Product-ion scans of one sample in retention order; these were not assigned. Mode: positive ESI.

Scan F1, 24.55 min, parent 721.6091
217.0047 | 95 / 351.2529 | 280 / 469.3195 | 888 / 580.4111 | 11 / 594.4676 | 26 / 595.4332 | 14 / 603.5092 | 999 / 703.6440 | 41

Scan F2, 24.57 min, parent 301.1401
300.9953 | 6 / 301.0269 | 5 / 301.0760 | 5 / 301.0907 | 7 / 301.1451 | 999 / 301.2498 | 5 / 301.2635 | 6

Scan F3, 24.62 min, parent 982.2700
221.0750 | 72 / 267.0001 | 132 / 281.0322 | 791 / 282.0359 | 298 / 283.0186 | 321 / 299.0033 | 170 / 325.0374 | 71 / 341.0385 | 325 / 342.0197 | 118 / 343.0036 | 176 / 355.0745 | 444 / 356.0761 | 235 / 357.0523 | 259 / 415.1201 | 68 / 429.0825 | 999 / 430.0620 | 554 / 431.0812 | 703 / 503.0727 | 750 / 504.1447 | 564 / 505.0927 | 664 / 964.1297 | 97 / 965.3247 | 178

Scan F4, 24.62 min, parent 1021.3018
282.2948 | 170 / 310.2999 | 717 / 663.7835 | 928 / 712.5319 | 334 / 719.7507 | 237 / 766.7206 | 232 / 815.8189 | 194 / 878.8959 | 223 / 903.6929 | 204 / 935.4681 | 340 / 936.5170 | 916 / 960.7798 | 764 / 961.7546 | 720 / 962.9642 | 666 / 963.8943 | 481 / 977.6385 | 214 / 982.7200 | 174 / 984.9117 | 381 / 985.8212 | 422 / 1002.6014 | 997 / 1003.7235 | 999 / 1006.6755 | 173

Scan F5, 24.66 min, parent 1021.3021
579.2057 | 133 / 817.2357 | 148 / 839.7491 | 375 / 846.6459 | 173 / 860.0856 | 380 / 878.7742 | 169 / 905.7521 | 164 / 906.8915 | 164 / 935.8416 | 149 / 938.1508 | 515 / 963.6756 | 999 / 964.8858 | 479 / 965.7354 | 189 / 980.7846 | 191 / 985.7286 | 162 / 987.7333 | 618 / 988.7837 | 225 / 994.8708 | 313 / 1001.6322 | 290 / 1004.8584 | 499 / 1006.0705 | 694 / 1006.9084 | 131

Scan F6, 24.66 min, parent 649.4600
147.1170 | 24 / 189.1640 | 18 / 190.1674 | 11 / 291.1145 | 17 / 292.1182 | 13 / 347.1774 | 72 / 348.1806 | 79 / 349.1833 | 15 / 385.2297 | 18 / 386.2328 | 28 / 403.2403 | 13 / 404.2433 | 24 / 441.2921 | 115 / 442.2951 | 245 / 443.2986 | 66 / 536.3376 | 9 / 592.4000 | 77 / 593.4033 | 33 / 649.4661 | 999

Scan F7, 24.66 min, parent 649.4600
348.1848 | 46 / 385.2219 | 59 / 386.2346 | 91 / 441.3374 | 422 / 442.2934 | 999 / 443.2582 | 266 / 591.5225 | 45 / 592.4129 | 346 / 593.3903 | 163

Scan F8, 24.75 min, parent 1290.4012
634.3977 | 273 / 707.5829 | 321 / 728.6192 | 158 / 828.5214 | 251 / 957.8359 | 201 / 1008.0078 | 370 / 1148.0520 | 173 / 1148.7629 | 247 / 1206.1481 | 665 / 1206.7640 | 534 / 1227.8036 | 490 / 1232.9337 | 999 / 1234.3082 | 201 / 1235.6549 | 195 / 1238.1810 | 400 / 1239.7335 | 245 / 1241.8514 | 418 / 1255.2467 | 194 / 1261.9824 | 288 / 1272.7505 | 651 / 1273.4425 | 283 / 1274.2429 | 665

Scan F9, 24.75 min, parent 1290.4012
661.3470 | 177 / 800.4987 | 208 / 839.0261 | 207 / 839.7082 | 183 / 949.6971 | 127 / 963.4828 | 340 / 1003.0975 | 158 / 1035.6991 | 154 / 1147.6010 | 194 / 1156.8342 | 275 / 1160.7433 | 146 / 1189.5924 | 161 / 1205.6283 | 352 / 1230.1543 | 358 / 1230.7886 | 291 / 1236.9685 | 128 / 1241.7985 | 365 / 1246.6279 | 257 / 1253.9172 | 482 / 1263.7196 | 160 / 1272.1709 | 999 / 1272.8892 | 188

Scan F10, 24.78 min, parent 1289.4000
724.0438 | 252 / 913.0696 | 189 / 971.7435 | 237 / 1024.5082 | 158 / 1044.8828 | 154 / 1068.3365 | 253 / 1119.3552 | 280 / 1151.3533 | 164 / 1153.0377 | 237 / 1157.7719 | 209 / 1171.6804 | 202 / 1188.8490 | 146 / 1226.4624 | 193 / 1229.3378 | 350 / 1230.3817 | 445 / 1231.3329 | 230 / 1235.3876 | 148 / 1238.7982 | 184 / 1239.8655 | 309 / 1242.5637 | 326 / 1256.2321 | 184 / 1271.8529 | 999

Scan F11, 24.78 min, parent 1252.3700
92.9922 | 54 / 132.0192 | 49 / 237.0791 | 999 / 237.1054 | 55 / 238.0802 | 329 / 239.0749 | 289 / 310.2178 | 50 / 357.9005 | 58 / 468.2131 | 61 / 512.6879 | 54 / 669.1613 | 78 / 888.5305 | 60 / 1030.1919 | 70 / 1127.3085 | 68

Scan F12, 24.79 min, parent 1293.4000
280.9522 | 343 / 499.5404 | 459 / 767.3808 | 436 / 829.6838 | 337 / 971.8542 | 271 / 1016.0256 | 999 / 1039.4928 | 542 / 1042.0399 | 388 / 1049.0299 | 316 / 1150.6914 | 301 / 1190.9595 | 430 / 1207.5996 | 378 / 1216.9470 | 341 / 1233.6757 | 430 / 1235.0361 | 285 / 1237.1307 | 423 / 1238.0511 | 401 / 1244.0417 | 538 / 1244.7601 | 324 / 1248.6211 | 374 / 1264.0476 | 629 / 1275.7552 | 710

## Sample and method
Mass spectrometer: LTQ Velos ETD
Sample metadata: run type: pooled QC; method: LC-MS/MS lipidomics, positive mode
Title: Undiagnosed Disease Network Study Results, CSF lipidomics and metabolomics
